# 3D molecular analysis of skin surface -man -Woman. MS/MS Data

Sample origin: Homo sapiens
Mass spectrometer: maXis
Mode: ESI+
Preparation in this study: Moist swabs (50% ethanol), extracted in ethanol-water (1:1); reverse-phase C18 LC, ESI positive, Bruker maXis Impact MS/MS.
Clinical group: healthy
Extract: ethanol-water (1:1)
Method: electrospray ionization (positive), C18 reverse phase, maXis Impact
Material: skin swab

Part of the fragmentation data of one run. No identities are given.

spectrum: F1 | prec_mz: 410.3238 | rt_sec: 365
131.000	8%,
132.102	12%,
175.087	11%,
259.227	9%,
261.179	9%,
264.169	8%,
264.262	11%,
298.171	14%,
308.290	8%,
319.947	11%,
362.724	11%,
370.138	8%,
373.292	8%,
374.288	8%,
394.324	9%,
395.269	8%,
408.241	11%,
410.323	100%

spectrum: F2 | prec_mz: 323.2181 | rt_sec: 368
91.058	90%,
103.053	100%,
119.086	80%,
125.057	87%,
159.133	62%,
160.139	100%,
194.080	59%,
213.048	79%,
217.798	66%,
251.133	61%,
267.117	67%,
270.140	79%,
273.741	74%,
278.141	64%,
281.299	74%,
285.279	72%,
305.205	62%,
321.249	71%

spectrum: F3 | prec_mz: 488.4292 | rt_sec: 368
111.079	38%,
131.081	35%,
140.165	35%,
173.096	35%,
239.107	39%,
241.130	55%,
299.196	34%,
328.145	50%,
329.323	37%,
366.200	41%,
371.210	34%,
399.199	38%,
401.692	38%,
408.413	35%,
426.391	36%,
457.259	52%,
486.369	58%,
488.434	100%

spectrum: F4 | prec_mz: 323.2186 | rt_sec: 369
95.045	23%,
147.074	25%,
153.032	26%,
175.102	22%,
177.144	26%,
249.112	23%,
253.988	20%,
265.159	15%,
275.191	24%,
276.910	22%,
277.066	27%,
285.208	21%,
285.272	21%,
290.329	20%,
305.198	26%,
321.158	14%,
321.242	21%,
323.216	100%

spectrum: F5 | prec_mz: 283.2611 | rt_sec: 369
148.109	20%,
149.135	17%,
169.183	18%,
178.192	15%,
209.182	17%,
210.098	15%,
222.012	15%,
228.848	17%,
238.120	17%,
262.934	17%,
263.027	22%,
263.266	18%,
265.259	16%,
269.219	20%,
281.139	16%,
281.173	100%,
281.241	20%,
283.262	38%

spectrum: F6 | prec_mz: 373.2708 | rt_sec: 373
160.984	14%,
163.069	13%,
199.130	11%,
233.232	10%,
237.991	11%,
268.270	12%,
283.269	13%,
297.234	20%,
308.255	10%,
313.180	12%,
329.190	13%,
335.273	11%,
336.298	12%,
341.165	12%,
353.318	10%,
371.164	18%,
371.376	13%,
373.271	100%

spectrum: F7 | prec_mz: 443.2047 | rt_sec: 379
113.023	8%,
115.031	6%,
165.129	7%,
175.056	9%,
199.117	8%,
222.977	7%,
258.827	7%,
363.311	13%,
373.168	10%,
381.208	7%,
381.273	16%,
382.281	6%,
399.669	6%,
407.312	8%,
425.386	7%,
441.252	6%,
441.292	11%,
443.203	100%

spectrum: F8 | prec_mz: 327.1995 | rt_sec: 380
91.056	23%,
95.055	31%,
117.057	29%,
177.110	30%,
185.034	36%,
189.991	25%,
199.041	23%,
218.789	35%,
228.088	27%,
242.145	37%,
261.224	26%,
271.139	28%,
309.238	27%,
310.315	30%,
312.336	27%,
313.191	25%,
325.262	26%,
327.199	100%

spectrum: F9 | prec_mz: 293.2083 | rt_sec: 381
76.918	8%,
97.089	7%,
112.073	9%,
113.106	8%,
119.081	10%,
123.089	9%,
142.116	8%,
146.860	9%,
151.108	14%,
160.133	100%,
160.164	9%,
161.136	8%,
162.138	9%,
200.890	9%,
208.145	8%,
213.075	10%,
277.212	20%,
293.205	13%

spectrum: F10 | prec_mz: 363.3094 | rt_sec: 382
133.080	57%,
137.022	45%,
172.001	49%,
177.110	57%,
193.120	43%,
195.118	100%,
213.214	57%,
232.072	57%,
233.077	44%,
239.166	43%,
277.017	62%,
291.994	43%,
305.007	43%,
323.188	57%,
325.241	55%,
329.277	43%,
347.199	68%,
361.235	48%

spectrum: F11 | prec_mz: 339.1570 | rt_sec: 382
130.052	14%,
131.000	13%,
142.937	22%,
193.197	10%,
214.760	10%,
234.114	10%,
238.237	8%,
244.977	12%,
281.056	8%,
294.314	9%,
296.288	7%,
324.323	26%,
337.237	13%,
339.157	100%

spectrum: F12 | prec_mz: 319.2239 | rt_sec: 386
126.170	21%,
133.101	16%,
135.081	24%,
149.131	16%,
160.135	19%,
202.196	15%,
202.986	14%,
206.034	18%,
220.952	15%,
231.055	18%,
239.122	17%,
241.173	16%,
245.083	16%,
283.058	15%,
303.231	14%,
317.084	20%,
317.220	25%,
319.223	100%

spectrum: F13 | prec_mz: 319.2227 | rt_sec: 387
135.081	18%,
139.107	8%,
151.093	15%,
160.134	16%,
203.006	14%,
228.888	12%,
261.192	17%,
271.126	15%,
271.195	14%,
276.140	5%,
299.089	4%,
301.216	31%,
303.220	12%,
303.896	9%,
306.190	10%,
307.100	13%,
317.204	17%,
319.223	100%

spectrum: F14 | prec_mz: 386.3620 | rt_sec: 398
175.153	8%,
201.147	9%,
209.050	8%,
283.166	10%,
285.175	8%,
297.277	36%,
298.280	26%,
309.959	9%,
321.241	8%,
325.180	8%,
325.228	14%,
326.175	9%,
326.240	10%,
335.193	8%,
343.294	9%,
350.298	10%,
384.358	10%,
386.362	100%

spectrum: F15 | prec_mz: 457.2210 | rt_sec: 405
115.031	29%,
115.049	15%,
175.828	18%,
193.051	18%,
195.119	15%,
201.099	24%,
207.118	14%,
209.194	13%,
241.059	16%,
245.242	20%,
283.175	17%,
321.198	17%,
333.243	15%,
415.040	16%,
453.293	23%,
455.279	16%,
455.316	14%,
457.223	100%

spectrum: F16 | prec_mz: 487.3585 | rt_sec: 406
131.082	9%,
173.078	7%,
177.123	8%,
207.127	7%,
260.221	8%,
265.185	9%,
271.171	9%,
284.171	8%,
285.181	7%,
308.143	7%,
381.721	7%,
394.347	11%,
406.052	7%,
430.387	7%,
431.193	8%,
431.904	8%,
466.252	9%,
487.361	100%

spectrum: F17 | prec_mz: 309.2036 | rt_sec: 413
118.999	7%,
121.101	6%,
131.887	7%,
133.028	5%,
144.968	5%,
146.075	10%,
178.131	8%,
195.213	7%,
200.854	8%,
206.105	6%,
207.029	7%,
211.173	8%,
221.156	16%,
233.150	6%,
273.254	7%,
288.884	7%,
293.202	8%,
309.204	100%

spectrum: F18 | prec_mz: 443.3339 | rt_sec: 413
130.054	6%,
131.079	7%,
135.117	5%,
144.102	7%,
149.085	7%,
153.052	6%,
229.192	6%,
236.241	6%,
331.744	8%,
349.929	6%,
365.319	8%,
390.095	6%,
417.261	7%,
440.725	5%,
441.287	7%,
441.314	12%,
441.367	6%,
443.332	100%

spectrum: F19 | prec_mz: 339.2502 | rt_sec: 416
91.050	10%,
124.850	10%,
184.166	12%,
186.917	10%,
203.034	10%,
218.071	10%,
222.148	14%,
256.176	11%,
275.209	11%,
277.201	12%,
280.262	10%,
281.179	10%,
293.214	16%,
294.683	12%,
302.880	11%,
309.160	10%,
311.246	10%,
339.249	100%

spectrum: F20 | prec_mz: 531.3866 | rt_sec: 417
105.045	6%,
138.990	6%,
142.121	10%,
160.132	8%,
213.161	6%,
292.174	6%,
301.182	6%,
331.173	6%,
343.846	6%,
410.221	6%,
414.245	6%,
443.290	5%,
473.322	6%,
507.274	6%,
508.328	7%,
528.464	7%,
529.345	24%,
531.384	100%

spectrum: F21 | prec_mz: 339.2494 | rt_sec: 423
108.998	17%,
112.992	16%,
131.025	16%,
141.974	15%,
147.964	14%,
171.032	20%,
205.920	15%,
209.093	16%,
222.980	15%,
247.197	15%,
281.180	20%,
293.086	17%,
297.165	15%,
298.174	14%,
308.053	21%,
337.097	18%,
337.258	17%,
339.251	100%

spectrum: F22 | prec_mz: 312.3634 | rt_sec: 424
75.022	3%,
109.054	3%,
109.068	4%,
133.106	3%,
135.044	4%,
136.047	4%,
147.120	5%,
149.131	4%,
161.097	4%,
203.105	3%,
223.203	3%,
245.750	3%,
269.185	5%,
273.803	3%,
275.925	4%,
297.254	3%,
310.716	3%,
312.361	100%

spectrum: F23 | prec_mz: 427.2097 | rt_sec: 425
115.038	6%,
131.972	6%,
142.936	7%,
290.747	8%,
310.279	6%,
311.298	9%,
328.133	7%,
339.327	6%,
340.662	7%,
345.203	6%,
365.333	8%,
368.230	6%,
374.797	8%,
390.032	6%,
398.274	6%,
405.768	6%,
425.219	7%,
427.209	100%

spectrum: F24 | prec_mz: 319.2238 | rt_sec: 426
109.106	21%,
119.084	18%,
145.119	18%,
160.132	17%,
175.111	19%,
195.870	15%,
197.109	17%,
244.146	18%,
245.018	20%,
259.195	15%,
269.242	15%,
271.169	25%,
277.223	20%,
316.203	17%,
317.121	14%,
317.207	37%,
317.240	17%,
319.226	100%

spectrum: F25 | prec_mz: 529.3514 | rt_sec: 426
277.176	11%,
317.113	10%,
327.229	14%,
347.213	17%,
355.228	16%,
399.282	11%,
413.265	35%,
427.273	10%,
430.306	11%,
449.754	10%,
451.319	14%,
454.727	11%,
455.304	15%,
490.654	12%,
516.302	14%,
527.387	15%,
527.802	10%,
529.350	100%

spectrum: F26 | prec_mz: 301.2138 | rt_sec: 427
136.117	13%,
146.113	4%,
147.118	12%,
169.018	11%,
175.153	9%,
183.063	13%,
191.109	15%,
218.201	11%,
228.997	13%,
256.052	8%,
264.243	11%,
265.215	11%,
267.159	17%,
283.179	7%,
283.289	8%,
289.954	5%,
301.215	100%

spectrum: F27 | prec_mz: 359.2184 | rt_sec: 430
108.050	15%,
109.099	14%,
123.076	10%,
137.096	17%,
187.211	10%,
225.098	14%,
267.166	10%,
267.263	10%,
268.302	10%,
273.180	10%,
283.262	12%,
287.046	11%,
289.097	14%,
299.237	13%,
307.208	11%,
354.137	12%,
357.265	10%,
359.215	100%

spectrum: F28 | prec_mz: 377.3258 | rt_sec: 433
116.958	29%,
133.082	33%,
145.102	22%,
151.093	31%,
167.106	23%,
177.115	33%,
195.121	100%,
245.033	22%,
245.136	26%,
297.265	28%,
317.191	34%,
330.987	33%,
333.148	33%,
334.144	23%,
337.079	23%,
367.313	27%,
375.117	23%,
377.325	86%

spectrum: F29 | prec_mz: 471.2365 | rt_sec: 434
98.059	7%,
142.939	7%,
162.975	8%,
171.115	6%,
195.128	6%,
249.779	7%,
303.237	7%,
309.276	6%,
333.203	6%,
348.212	8%,
349.305	7%,
369.204	7%,
411.944	7%,
421.361	6%,
426.191	6%,
444.397	6%,
469.384	11%,
471.236	100%

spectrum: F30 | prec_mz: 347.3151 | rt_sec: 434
100.951	52%,
120.048	18%,
122.049	18%,
133.087	69%,
151.097	100%,
162.914	57%,
173.959	54%,
186.048	23%,
197.229	72%,
198.980	92%,
229.026	97%,
264.195	62%,
274.060	66%,
308.185	63%,
333.294	31%

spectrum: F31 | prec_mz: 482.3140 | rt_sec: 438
142.050	8%,
153.124	6%,
199.123	6%,
228.187	6%,
229.147	6%,
232.130	6%,
285.172	6%,
323.270	6%,
330.231	7%,
373.213	7%,
374.269	9%,
384.748	7%,
420.210	25%,
421.213	11%,
471.829	6%,
479.674	6%,
479.837	12%,
482.312	100%

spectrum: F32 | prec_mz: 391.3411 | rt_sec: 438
133.085	49%,
135.005	67%,
162.077	43%,
177.108	51%,
189.163	50%,
195.125	100%,
223.004	53%,
239.237	41%,
289.158	47%,
311.222	51%,
313.265	49%,
333.134	47%,
342.380	48%,
348.717	46%,
353.280	49%,
388.003	41%,
391.338	47%,
391.347	68%

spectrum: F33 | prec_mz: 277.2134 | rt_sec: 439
112.029	34%,
115.045	24%,
137.136	32%,
147.099	27%,
183.174	3%,
189.032	20%,
192.046	23%,
193.120	8%,
211.979	23%,
213.078	23%,
230.877	23%,
234.154	22%,
237.118	19%,
237.228	16%,
238.225	25%,
275.212	27%,
277.212	100%

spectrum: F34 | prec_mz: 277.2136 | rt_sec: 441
149.029	42%,
151.054	25%,
156.895	26%,
160.129	34%,
209.157	25%,
236.049	29%,
237.102	29%,
261.217	28%,
277.214	100%

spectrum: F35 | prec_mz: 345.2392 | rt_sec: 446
117.068	5%,
119.971	6%,
139.117	7%,
187.029	5%,
213.203	8%,
266.272	6%,
273.056	8%,
273.096	6%,
274.057	5%,
281.253	6%,
286.150	10%,
295.062	7%,
300.085	6%,
302.219	6%,
315.138	6%,
337.719	6%,
343.113	7%,
345.238	100%

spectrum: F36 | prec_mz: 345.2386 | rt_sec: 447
179.179	8%,
181.201	11%,
240.228	5%,
251.130	7%,
287.195	8%,
288.190	6%,
288.843	8%,
297.196	7%,
304.260	6%,
306.082	7%,
316.177	8%,
327.194	9%,
329.258	8%,
342.199	8%,
343.135	4%,
343.179	6%,
343.222	9%,
345.239	100%

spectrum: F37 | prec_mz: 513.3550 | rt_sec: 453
177.123	8%,
231.134	7%,
265.257	8%,
298.168	8%,
355.030	8%,
361.240	8%,
371.257	9%,
376.274	8%,
397.276	35%,
398.278	8%,
399.280	16%,
454.297	13%,
455.311	32%,
456.312	13%,
508.563	8%,
511.332	18%,
511.574	8%,
513.355	100%

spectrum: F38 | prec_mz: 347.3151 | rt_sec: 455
122.093	44%,
125.133	36%,
131.969	42%,
133.083	41%,
137.140	39%,
151.098	100%,
152.096	27%,
217.123	44%,
219.178	49%,
267.159	50%,
269.248	45%,
307.187	34%,
327.291	37%,
328.234	39%,
329.226	37%,
345.084	29%,
345.234	60%,
347.311	40%

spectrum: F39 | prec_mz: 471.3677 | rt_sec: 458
97.062	7%,
97.103	6%,
103.041	7%,
107.084	7%,
153.010	8%,
187.111	8%,
257.126	7%,
279.926	8%,
303.199	7%,
307.264	7%,
333.185	6%,
338.231	7%,
400.031	7%,
400.234	6%,
403.022	7%,
455.372	6%,
469.377	7%,
471.361	100%

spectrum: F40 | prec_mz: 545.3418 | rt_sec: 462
123.003	17%,
123.043	18%,
133.083	18%,
153.063	20%,
177.123	21%,
261.185	36%,
281.897	25%,
291.151	18%,
311.190	18%,
312.860	18%,
313.279	20%,
330.205	20%,
405.224	20%,
529.366	19%,
543.335	41%,
543.381	33%,
543.415	19%,
545.345	100%

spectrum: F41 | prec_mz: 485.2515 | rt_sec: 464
109.072	11%,
160.122	11%,
183.133	10%,
232.130	10%,
239.233	12%,
243.901	13%,
254.113	11%,
270.079	12%,
362.300	11%,
367.210	11%,
405.363	24%,
431.846	10%,
482.322	10%,
482.368	44%,
482.827	11%,
483.307	11%,
483.380	30%,
485.250	100%

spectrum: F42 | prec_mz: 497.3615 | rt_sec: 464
109.066	7%,
189.160	6%,
191.179	9%,
228.088	8%,
250.254	6%,
355.256	9%,
381.277	21%,
382.273	9%,
395.287	11%,
413.392	6%,
423.344	7%,
439.324	11%,
471.977	10%,
481.355	8%,
494.324	7%,
495.336	9%,
495.356	16%,
497.359	100%

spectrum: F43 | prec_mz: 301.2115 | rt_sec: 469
103.076	32%,
125.094	18%,
129.095	19%,
139.112	19%,
155.134	21%,
192.987	15%,
216.203	16%,
220.219	17%,
225.229	22%,
229.032	16%,
238.215	16%,
240.239	21%,
257.244	40%,
258.250	82%,
259.253	18%,
285.851	20%,
299.186	28%,
301.212	100%

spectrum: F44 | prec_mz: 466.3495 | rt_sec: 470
107.092	13%,
112.052	19%,
133.083	14%,
191.099	28%,
199.064	19%,
213.104	21%,
219.116	14%,
221.156	13%,
246.190	17%,
264.240	17%,
283.118	14%,
295.165	15%,
335.849	15%,
338.275	15%,
394.264	14%,
399.386	16%,
405.334	14%,
466.345	100%

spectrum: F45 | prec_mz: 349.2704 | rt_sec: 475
97.046	7%,
99.046	6%,
157.029	4%,
183.907	7%,
185.966	4%,
213.159	6%,
213.197	7%,
217.100	7%,
221.968	5%,
267.133	2%,
287.242	8%,
305.247	9%,
309.196	4%,
311.749	3%,
315.831	3%,
347.054	8%,
347.256	12%,
349.270	100%

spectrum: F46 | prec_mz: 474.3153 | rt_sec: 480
173.136	12%,
272.197	13%,
294.202	13%,
294.250	12%,
294.719	16%,
295.210	13%,
323.229	24%,
341.769	16%,
352.242	11%,
377.209	17%,
379.361	11%,
381.737	11%,
433.214	11%,
437.236	11%,
441.312	11%,
441.813	14%,
471.361	47%,
474.317	100%

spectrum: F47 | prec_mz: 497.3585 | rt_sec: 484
144.886	6%,
156.150	7%,
246.234	6%,
323.893	6%,
355.257	8%,
379.265	9%,
381.275	75%,
382.279	25%,
395.288	15%,
423.288	12%,
437.313	6%,
439.316	30%,
440.322	17%,
441.317	9%,
495.333	14%,
495.361	15%,
495.834	11%,
497.358	100%

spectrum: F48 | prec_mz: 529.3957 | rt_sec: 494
167.065	46%,
177.115	44%,
196.102	45%,
217.116	49%,
269.138	60%,
338.949	46%,
408.703	45%,
420.785	51%,
473.327	45%,
482.065	52%,
485.796	45%,
495.332	100%,
495.839	58%,
496.349	47%,
510.396	50%,
525.888	50%,
527.351	72%,
527.408	90%

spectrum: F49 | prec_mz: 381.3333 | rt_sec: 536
135.002	8%,
142.142	6%,
226.896	7%,
228.142	8%,
245.003	11%,
247.022	8%,
279.734	7%,
313.910	10%,
315.002	15%,
325.220	10%,
340.156	9%,
347.214	7%,
362.789	8%,
363.912	8%,
378.338	7%,
379.222	8%,
379.315	6%,
381.331	100%

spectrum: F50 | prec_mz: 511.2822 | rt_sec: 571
83.994	11%,
105.073	12%,
142.014	11%,
142.937	100%,
143.939	13%,
145.102	11%,
254.132	13%,
276.017	12%,
310.005	11%,
374.334	13%,
469.347	12%,
479.333	21%,
479.848	11%,
508.339	11%,
508.585	17%,
509.309	23%,
509.345	12%,
511.278	36%

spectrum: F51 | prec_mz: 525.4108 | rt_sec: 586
128.953	12%,
173.073	12%,
214.002	12%,
261.002	12%,
328.991	13%,
371.030	13%,
452.374	15%,
489.385	12%,
506.012	13%,
519.381	12%,
522.006	12%,
522.261	13%,
522.353	20%,
522.566	12%,
522.603	30%,
522.661	16%,
523.608	20%,
525.413	100%

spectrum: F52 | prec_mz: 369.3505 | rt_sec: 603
105.069	38%,
112.073	32%,
125.129	33%,
130.074	33%,
161.146	31%,
164.154	40%,
189.164	29%,
201.040	32%,
203.182	37%,
224.275	45%,
229.196	36%,
230.212	41%,
233.211	30%,
243.208	29%,
301.221	35%,
302.213	30%,
367.196	43%,
369.351	100%

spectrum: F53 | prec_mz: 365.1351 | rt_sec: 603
158.963	61%,
158.981	34%,
184.893	15%,
226.938	36%,
353.858	11%,
362.695	8%,
363.169	25%,
363.248	36%,
365.134	100%

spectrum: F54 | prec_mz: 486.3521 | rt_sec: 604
158.965	12%,
226.938	5%,
242.185	15%,
258.968	28%,
352.889	23%,
353.247	16%,
354.044	8%,
362.933	22%,
430.921	12%,
443.299	23%,
480.695	8%,
482.949	15%,
483.216	16%,
483.373	26%,
483.929	19%,
484.384	26%,
486.352	100%

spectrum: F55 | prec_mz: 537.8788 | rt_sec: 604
111.127	72%,
226.947	83%,
282.306	100%,
315.167	70%,
325.298	65%,
336.937	74%,
377.228	89%,
474.207	67%,
477.002	70%,
518.503	70%,
533.997	72%,
534.443	65%,
535.157	72%,
535.203	63%,
535.286	98%,
535.410	80%,
535.755	83%,
536.175	67%

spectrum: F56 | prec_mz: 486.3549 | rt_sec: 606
111.117	14%,
118.973	12%,
133.101	15%,
200.096	14%,
270.980	15%,
282.948	19%,
312.051	15%,
351.995	13%,
377.224	13%,
404.907	11%,
419.203	11%,
425.161	13%,
429.303	17%,
439.912	21%,
445.157	14%,
483.378	16%,
484.380	13%,
486.354	100%

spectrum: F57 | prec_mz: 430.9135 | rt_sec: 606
147.067	8%,
158.966	11%,
160.069	8%,
172.864	13%,
182.982	13%,
226.950	100%,
227.950	10%,
294.943	12%,
309.287	11%,
320.870	12%,
325.220	12%,
362.925	28%,
362.964	9%,
363.918	13%,
428.296	8%,
428.369	10%,
429.274	10%,
429.319	13%

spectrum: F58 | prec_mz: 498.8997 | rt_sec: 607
182.891	44%,
226.952	100%,
227.965	30%,
229.207	27%,
243.109	43%,
243.944	39%,
260.925	29%,
294.940	40%,
298.010	20%,
313.297	29%,
362.936	77%,
363.935	45%,
377.201	26%,
433.142	38%,
463.280	41%,
496.331	52%,
497.223	35%,
497.347	37%

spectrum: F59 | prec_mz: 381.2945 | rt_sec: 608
99.086	39%,
106.953	35%,
107.967	36%,
123.998	28%,
163.018	40%,
173.215	29%,
173.986	36%,
215.055	37%,
247.069	24%,
255.260	36%,
304.150	30%,
315.025	29%,
316.015	25%,
364.254	21%,
379.376	28%,
381.295	100%
